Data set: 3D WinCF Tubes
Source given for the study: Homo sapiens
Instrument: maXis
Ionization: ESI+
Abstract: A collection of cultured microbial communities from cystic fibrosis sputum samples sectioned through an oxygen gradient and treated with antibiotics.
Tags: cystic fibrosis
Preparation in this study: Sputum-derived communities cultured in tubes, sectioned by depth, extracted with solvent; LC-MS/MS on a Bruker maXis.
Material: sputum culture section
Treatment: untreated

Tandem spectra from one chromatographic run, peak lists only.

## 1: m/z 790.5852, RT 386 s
Large: m/z 184.0704
Medium: m/z 81.0638,84.0459,101.0570,117.0876,162.0476,171.1167,175.1313,176.1618,211.0560,233.1775,253.2280,334.9811,356.1569,363.0250,382.9991,385.3720,393.9223,456.9572,489.4406,553.2646,602.6346,605.5512,606.5714,607.5489,647.0409,770.2001,775.1290

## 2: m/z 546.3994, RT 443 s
Large: m/z 104.1043,146.9791,341.3052,487.2773
Medium: m/z 119.0827,120.9622,121.0628,145.0973,163.0815,165.0881,166.0908,167.1121,207.0691,209.1137,214.0234,216.0961,247.2065,251.2544,261.2206,265.1677,271.0068,272.1960,291.2333,292.2391,306.1723,379.2846,461.2591,487.3532

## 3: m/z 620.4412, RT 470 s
Large: m/z 321.2405,620.4485
Medium: m/z 95.0806,97.0975,130.0631,155.0292,165.1289,184.0715,192.1358,208.0026,215.1998,232.0796,292.0838,313.1755,319.1241,321.2014,321.2881,322.2718,327.1320,327.2039,335.2171,339.2839,378.9207,393.9888,505.3554,520.0513,533.5059,608.5970

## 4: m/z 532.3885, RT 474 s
Large: m/z 120.9754,532.3895
Medium: m/z 86.0921,124.9987,129.1421,151.0112,151.1432,184.9870,195.9407,199.1426,251.1285,252.2670,275.1559,281.1335,288.9194,302.9911,322.2143,343.2325,349.1758,369.3050,383.3258,399.2426,406.3120,410.4054,479.0598,491.3155,524.4810,530.4985

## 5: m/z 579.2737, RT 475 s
Large: m/z 579.2759
Medium: m/z 86.0901,119.0913,120.0805,121.0956,124.1045,133.0638,137.0000,178.0212,184.0726,203.2450,207.9997,210.9661,218.0055,220.8708,225.0978,229.1723,231.1719,255.1228,304.8136,395.4105,429.9134,439.4216,489.2946,490.3065,516.3405,561.2656,577.4286

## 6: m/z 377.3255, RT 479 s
Large: m/z 89.0555,93.0638,118.9266,143.0025,143.0833,144.0886,148.0891,154.0136,164.1368,173.9601,175.1393,176.0692,182.0815,183.0899,194.0530,195.0901,195.1285,196.0826,229.0070,230.0370,293.1789,306.9590,308.2176,314.2883,320.2368,338.1865,359.3371,360.3216

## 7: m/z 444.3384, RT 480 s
Large: m/z 130.0631,162.9546,164.1423,178.1407,189.0321,193.1209,261.1356,350.8231,420.0865,444.3391
Medium: m/z 129.9294,146.0520,151.9458,160.0217,238.2067,274.0655,281.6936,295.1927,301.1357,316.1059,321.2194,342.1682,342.3153,369.3507,374.2262,377.3901,442.0167,442.2716

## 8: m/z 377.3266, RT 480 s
Large: m/z 48.9076,85.0970,95.0438,120.0827,143.0794,149.1020,176.0666,182.0821,183.0924,184.0724,190.1433,193.1236,195.0886,227.0437,244.0314,264.2686,275.9676,304.2344,304.3038,322.1178,336.0257,337.1855,357.3316,359.2582,359.3411,361.2126,361.3520,375.4000

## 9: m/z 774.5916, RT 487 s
Large: m/z 184.0722
Medium: m/z 95.0825,146.0782,179.1475,185.0744,217.9820,264.2710,265.2776,297.2191,302.9734,313.2687,339.2903,351.2660,431.2993,597.0734,631.5584,633.5898,635.6001,713.3078,758.5514,770.7889
Small: m/z 111.1116,124.9964,136.9278,293.1956,574.3713,632.5633,772.6223

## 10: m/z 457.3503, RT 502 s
Large: m/z 457.3524
Medium: m/z 83.0572,95.0980,105.9632,111.0572,130.0608,132.0818,141.0408,142.0721,144.0812,159.1201,168.0797,169.0878,177.0650,182.0976,201.0703,214.0902,228.0960,238.0976,262.1335,264.2700,280.3006,297.3323,379.3180,379.4084,385.3598,438.3369,439.3524

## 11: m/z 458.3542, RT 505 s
Large: m/z 458.3561
Medium: m/z 110.0664,123.1586,132.9882,146.0568,151.0821,152.1469,161.1604,166.0576,184.0713,188.0740,214.9289,229.1033,230.1516,233.9672,243.1472,253.1297,266.9415,269.3112,292.3015,335.7381,337.2258,361.0164,378.3149,382.3572,383.3491,383.4192,393.2279

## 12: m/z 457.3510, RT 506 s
Large: m/z 382.3437,457.3508
Medium: m/z 113.1494,121.0957,141.0669,144.0791,164.8252,170.0546,170.0935,184.0716,197.0805,197.1307,198.9687,202.0906,207.1064,254.0858,283.2071,307.1193,338.3000,343.1951,354.1711,378.3387,383.3433,384.3578,392.3297,394.3364,438.3408,455.3121

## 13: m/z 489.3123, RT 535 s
Large: m/z 489.3138
Medium: m/z 125.0785,201.0513
Small: m/z 109.0985,184.0686,189.0263,211.1421,231.0780,241.0960,252.0551,262.0399,285.9665,295.2003,298.2926,307.1292,333.0692,347.2906,351.2286,363.1756,381.1797,395.3390,407.2694,429.9089,446.1633,461.3006,471.2894,474.4233,487.2867

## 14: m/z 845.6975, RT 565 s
Large: m/z 184.0727
Medium: m/z 65.9029,72.0315,125.0830,174.0778,185.0738,279.0853,305.9721,339.2892,661.6133,662.6115
Small: m/z 63.0393,162.0522,183.7882,186.0725,204.0874,220.1739,279.1333,298.1074,302.1364,339.1774,343.2422,368.1781,447.0538,782.5664,784.5529,808.0029,841.4631

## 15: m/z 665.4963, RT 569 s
Large: m/z 353.2337,495.2642,524.4984,551.3250,663.4627,665.4961
Medium: m/z 147.1156,184.0626,199.1704,230.1513,233.1133,235.2397,248.1663,264.2619,283.0863,283.2603,310.3043,369.8777,409.2628,439.2068,523.4641,525.5090,552.3323,596.3789,607.3860,608.3904,609.4159,652.5376

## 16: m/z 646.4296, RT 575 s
Large: m/z 223.0955,265.1036,320.1488,534.3066,586.3997,644.4139,646.4293
Medium: m/z 111.0633,123.1143,140.0791,159.0748,161.0895,205.0862,227.1753,234.1449,241.1069,268.1343,280.1577,281.1532,282.2874,309.1357,338.1750,374.2834,474.2862,530.3282,584.3914,643.5284,644.5230

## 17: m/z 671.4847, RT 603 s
Large: m/z 177.0915,221.0775,264.2715,333.2072,335.2185,669.4713,671.4855
Medium: m/z 117.1295,133.0820,138.0840,168.0357,202.0931,218.1052,221.1336,228.1111,236.2346,239.0909,250.1493,279.0860,287.2589,313.1842,329.1734,377.1888,435.3253,506.0165,559.3444,565.2414,669.6389

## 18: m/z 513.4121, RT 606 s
Large: m/z 513.4138
Medium: m/z 102.0886,105.0280,121.0649,132.0109,159.1175,256.2670,257.2609,332.8953,381.7972,457.1007,457.2410,492.4303,495.4035,500.4559,508.9096,510.4983,511.3985
Small: m/z 97.0935,135.9526,283.2603,311.2926,329.1808,370.2028,399.3095,413.0994,487.4187,504.8012

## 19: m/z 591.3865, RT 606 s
Large: m/z 213.0753,479.2613,591.3859
Medium: m/z 95.0825,137.0581,139.0748,166.8371,195.0639,196.0685,205.2080,207.1319,210.0834,214.0772,261.1815,285.1316,309.3176,310.3106,322.2174,451.4065,464.1873,481.2670,532.3537,533.3674,535.3174,537.3187,546.3560,551.3388,588.5018

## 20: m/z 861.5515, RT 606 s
Large: m/z 415.1753,416.1800,471.2397,527.2998,528.3027,563.2228,581.2427,582.2414,583.3679,619.2884
Medium: m/z 163.1080,184.0719,219.1768,360.1802,472.2372,489.2373,529.3053,564.2270,620.2995,637.2990,638.2985,675.3558,731.4136,732.4184,858.5125,858.5916,859.5317,861.5525

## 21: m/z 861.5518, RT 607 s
Large: m/z 415.1759,416.1789,471.2379,472.2451,527.3026,563.2247,564.2322
Medium: m/z 101.0608,267.1360,341.2381,417.1807,470.1897,528.3003,561.4340,581.2389,583.3576,619.2903,620.3588,637.2963,661.6179,675.3561,676.3421,693.3637,725.5627,726.5618,731.4205,859.5454,861.5563

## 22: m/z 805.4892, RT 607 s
Large: m/z 184.0727,471.2419
Medium: m/z 109.1027,125.0919,144.8626,146.9794,175.1312,184.1145,185.0757,265.9925,281.9942,283.9993,286.0070,319.2695,415.1750,416.1780,472.2337,527.3024,528.2955,529.2552,578.3418,582.2333,588.5548,619.2913,621.2900,621.4932,661.6077,688.6426

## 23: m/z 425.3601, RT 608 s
Large: m/z 425.3615
Medium: m/z 102.0905,106.0634,135.0892,158.1609,201.0769,210.1351,216.1308,217.0963,322.3564,357.2672,371.1401,399.1662,399.9808,422.3624
Small: m/z 101.0267,121.0933,122.1060,214.0899,266.1393,318.0735,323.1242,343.1354,367.3318,379.3770,423.1267,423.3271

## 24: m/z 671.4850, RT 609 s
Large: m/z 294.1370,671.4792
Medium: m/z 101.0667,121.1020,123.1164,130.0969,131.0669,151.0720,178.1032,179.1793,184.0038,203.1088,218.1168,238.0805,239.0845,252.0834,257.1029,284.2982,296.2840,308.1856,312.1447,325.1716,333.2542,415.2918,449.2842,467.4047,476.3910,549.4962

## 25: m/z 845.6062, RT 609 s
Large: m/z 184.0724,279.0822,297.0959,661.6149,780.5555,845.6019
Medium: m/z 101.0447,117.0843,124.9940,164.0051,164.0575,178.9745,206.1287,220.1591,260.1703,364.1801,488.5688,501.4299,532.3487,589.5435,611.3702,722.5714,734.4935,781.5631,785.5888,787.5903,807.9992,843.7192

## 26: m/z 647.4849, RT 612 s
Large: m/z 647.4838
Medium: m/z 101.0688,184.0719,216.1048,216.9297,223.1159,226.1011,273.2005,282.2795,313.2704,335.2196,335.2290,336.2370,349.2014,362.3430,372.3786,390.2491,391.2480,392.2624,418.1898,419.2393,472.7803,508.4512,509.2866,555.4917,590.5148,615.7039,645.4752

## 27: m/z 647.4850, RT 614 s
Large: m/z 647.4833
Medium: m/z 95.0805,102.0685,109.0986,124.0757,157.0978,166.0497,181.1272,184.0737,238.9464,249.1694,252.2792,254.1520,264.2651,275.1984,279.2696,333.2000,335.2234,372.2480,391.2444,392.2515,449.0781,587.3402,600.6196,602.5259,640.3318,645.4685,645.4794

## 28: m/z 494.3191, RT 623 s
Large: m/z 254.0524,309.1031,310.1092,365.1675,421.2307,433.3229,434.3165,451.3291
Medium: m/z 88.9955,101.0648,172.0434,172.1347,175.1261,215.9967,239.1433,245.1536,301.2736,335.2281,366.1696,421.1987,422.2269,434.4138,452.3261,452.3829,455.3207,465.2461,473.0306,492.4529

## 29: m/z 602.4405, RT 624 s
Large: m/z 179.0692,207.0647,225.0749,545.3854,602.4399
Medium: m/z 95.0883,111.0445,137.0977,161.0586,162.1991,163.0735,191.1258,197.0769,209.0800,221.1426,226.0766,251.0904,264.2619,266.1233,281.1392,284.1476,299.1595,433.2574,434.3224,490.3186,493.2698,546.3829,600.4203

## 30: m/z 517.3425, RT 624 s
Large: m/z 48.9994,100.0223,109.0605,119.0588,120.0805,153.0491,167.0888,181.0475,182.0533,184.9760,199.0638,208.1351,210.1094,226.0831,251.0448,307.1097,307.1468,363.1707,364.1784,365.1768,368.3577,407.2378,419.2314,469.7287,474.4323,495.2797,515.3498,515.5096

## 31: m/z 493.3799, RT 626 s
Large: m/z 405.3277,406.3322,433.3235,434.3254,451.3358,452.3368
Medium: m/z 84.0822,89.0593,109.0621,126.1504,153.0554,178.0080,182.0811,195.0844,210.0778,240.2050,280.8667,283.8195,305.2338,309.0996,365.1749,372.3710,372.8123,382.3546,405.3781,433.3952,435.3326,455.3243

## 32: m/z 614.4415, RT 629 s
Large: m/z 502.3174,614.4391
Medium: m/z 122.0579,122.9225,123.0747,137.1141,158.9647,181.0498,221.0806,239.0961,242.0664,280.1808,299.0074,313.2705,390.1859,503.3138,611.4152
Small: m/z 88.0714,131.0808,236.1065,237.2197,333.2365,348.2585,391.1923,398.8451,502.2410,504.3326,612.5905

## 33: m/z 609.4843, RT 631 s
Large: m/z 204.1378,276.1233,277.1263
Medium: m/z 97.0974,108.9513,121.0628,122.0688,174.1282,175.1339,193.0848,202.1893,204.1700,205.1455,232.1320,248.1252,249.1318,264.2659,265.1708,278.1295,281.2898,282.2765,294.1385,311.3115,328.3338,502.3102,561.4247,607.3372,609.4761

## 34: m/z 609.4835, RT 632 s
Large: m/z 151.0770,175.1089,204.1364,248.1277,276.1246,277.1228,282.2789,310.3074,323.4032
Medium: m/z 95.0825,115.0668,147.1204,150.0915,159.1125,189.0319,202.1177,221.1603,253.2591,277.2170,283.2694,294.2756,295.1322,339.2837,350.2044,502.3091,566.5751,606.3918,606.4457

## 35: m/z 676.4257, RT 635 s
Large: m/z 617.5038,673.5012,674.5046,676.4253
Medium: m/z 86.0938,142.9358,167.0991,168.0372,254.0537,256.1365,264.2748,297.1436,300.1874,335.2144,335.2439,336.2314,375.2456,403.0283,443.3713,483.3936,521.4009,560.4076,666.1302,666.6998,673.0694,673.6288,674.2684,674.6781

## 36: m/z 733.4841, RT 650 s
Large: m/z 89.0534,149.1306,178.1693,184.0701,185.9854,207.0682,233.2250,235.0917,249.1562,253.0679,263.2378,265.2542,279.0895,280.0934,325.2820,575.4852,575.5615,589.5133,590.5251,591.3249,619.5853,621.3579,677.5828,716.4897,733.4854
Medium: m/z 120.9684,157.1252,186.0749

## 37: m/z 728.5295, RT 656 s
Large: m/z 146.9800,164.0071,217.0842,279.0861,280.0886,297.0972,353.1592,543.4944,589.5191,629.5323,666.4863,667.4850
Medium: m/z 147.0433,150.1036,151.0892,189.0892,233.0789,251.0909,261.0748,337.2728,340.2189,354.1590,465.2971,542.4995,544.4952,563.4971,590.5305,683.4504

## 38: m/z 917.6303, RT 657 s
Large: m/z 112.0881,115.0946,354.1107,913.5795,914.5946,915.6107,915.7100,917.6199
Medium: m/z 124.0801,146.9806,164.0118,226.9446,287.0905,294.9443,302.8073,315.1060,324.1149,381.1642,438.2336,484.2550,666.4586,735.4677,742.5848,782.2275,838.6575,847.6101,854.5867,858.6128

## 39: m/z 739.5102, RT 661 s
Large: m/z 164.0073,195.0021,253.0720,549.4850,575.5021,597.4911,615.4928,695.4547
Medium: m/z 100.1177,114.0583,133.0821,137.1257,165.0165,181.0493,209.0762,229.2385,235.0599,239.0904,257.0984,269.1033,391.0860,493.3881,599.5087,695.0250,735.4985,736.4957,737.5057,739.5178

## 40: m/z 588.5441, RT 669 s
Large: m/z 115.0561,171.0097,189.1630,254.0473,311.2889,321.1370,332.9024,374.2988,423.1227,431.3362,515.3469,544.4150,585.9966,588.5477
Medium: m/z 87.0389,215.1676,218.9103,265.1771,288.3549,313.2702,389.2128,418.9947,425.3993,519.3439,545.4405,546.4205,585.4334,586.2277

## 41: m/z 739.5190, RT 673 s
Large: m/z 120.9642,164.0058,195.0000,251.0910,252.0960,269.1011,270.1105,306.1289,308.1476,381.2225,549.4841,597.4867,598.4873,683.5117,695.4655,737.4826
Medium: m/z 145.0633,145.9999,226.9532,234.0759,307.1147,309.1504,324.1429,438.2879,576.5014,597.4120,615.4894,735.4492

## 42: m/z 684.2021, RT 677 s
Large: m/z 141.0782,147.0642,194.9951,221.0899,225.0447,239.0974,266.9949,267.9939,281.0518,282.0436,341.0193,342.0142,355.0712,356.0760,357.0714,358.0664,359.0269,360.0302,421.0162,429.0901,430.0879,431.0888,615.4885,681.5107,681.6369
Medium: m/z 160.0313,222.0822,302.8966

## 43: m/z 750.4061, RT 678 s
Large: m/z 709.3773,710.3794,711.3787,747.4996,748.5055
Medium: m/z 164.0069,223.0977,251.0922,253.0692,269.1020,576.3655,605.5485,712.3871,746.5542,750.3984
Small: m/z 81.0670,120.9596,143.0828,163.0759,216.1042,423.0114,442.2492,463.3257,635.3699,687.4810,713.3799

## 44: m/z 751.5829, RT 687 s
Large: m/z 320.1495,321.1512,709.3809,710.3849,711.3881,749.5334
Medium: m/z 121.1044,153.0800,228.1460,246.1499,253.0750,274.1511,292.1494,293.1630,338.1642,339.1631,450.2904,584.4006,619.3506,620.3642,666.5265,688.5025,695.0200,709.4691,712.3873,748.5102,748.5526,749.4907

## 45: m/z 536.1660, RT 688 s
Large: m/z 147.0649,149.0423,216.9209,262.2545,281.0493,282.0482,282.2741,299.0630,299.3071,301.0628,359.0280,415.0389,416.0361,503.1119,504.1017
Medium: m/z 107.0794,166.0857,221.0826,223.0658,250.2565,266.2467,300.0613,314.7888,360.0297,361.0312,361.0614,448.3372,534.5762

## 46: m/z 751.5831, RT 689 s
Large: m/z 184.0727,253.0703,320.1484,321.1507,450.2821,688.5084,709.3815,710.3793,711.3805,748.5226,749.5236
Medium: m/z 131.0759,246.1439,274.1403,275.1524,284.1261,337.1737,338.1584,465.1464,562.4055,606.5425,612.4978,634.5891,644.4017,663.4844,696.5219,713.4042,748.5970

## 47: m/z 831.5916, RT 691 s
Large: m/z 282.1667,307.0869,438.2229,765.4508,827.5936,828.5626,829.6119,831.5941
Medium: m/z 101.0706,158.9618,184.0718,218.0960,285.0961,310.2791,383.0287,423.3674,469.1205,551.3750,651.7139,656.5235,671.4343,719.4602,750.1268,760.4891,770.4707,775.4861,819.5556,828.6125

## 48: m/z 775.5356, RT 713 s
Large: m/z 184.0724,222.1488,775.5296
Medium: m/z 153.1192,173.0669,195.0045,203.0891,244.1553,255.1925,262.8257,342.1605,357.0683,358.3617,407.2455,461.3563,575.4947,591.5244,597.5075,664.4946,693.9698,694.0055,695.0037,756.8836,771.6069,772.6153,773.3296,773.5844,773.6679

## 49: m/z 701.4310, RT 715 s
Large: m/z 184.0727,645.3680,646.3718
Medium: m/z 564.5042,568.3400,647.3784
Small: m/z 98.8842,233.2194,258.1032,355.0689,455.1900

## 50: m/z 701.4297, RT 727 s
Large: m/z 184.0731,226.9479,645.3684
Medium: m/z 95.0438,104.1011,155.1828,167.1018,175.1551,177.0677,221.0866,233.2167,234.0158,242.2924,246.9686,272.1272,312.0439,394.8180,419.2394,429.1844,551.5027,563.4977,564.5156,568.3135,632.5942,646.3705,655.4053,698.4886,699.6732

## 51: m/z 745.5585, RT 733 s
Large: m/z 176.0609,184.0738,195.0029,601.5233,603.5417,743.4872,745.5616
Medium: m/z 113.1301,116.0797,173.1609,185.0731,205.1081,262.2521,265.2578,271.1601,308.2866,313.2628,504.2602,521.2932,548.4711,550.4822,575.5024,603.5872,604.5408,634.4362,678.5515,741.5349,743.6394
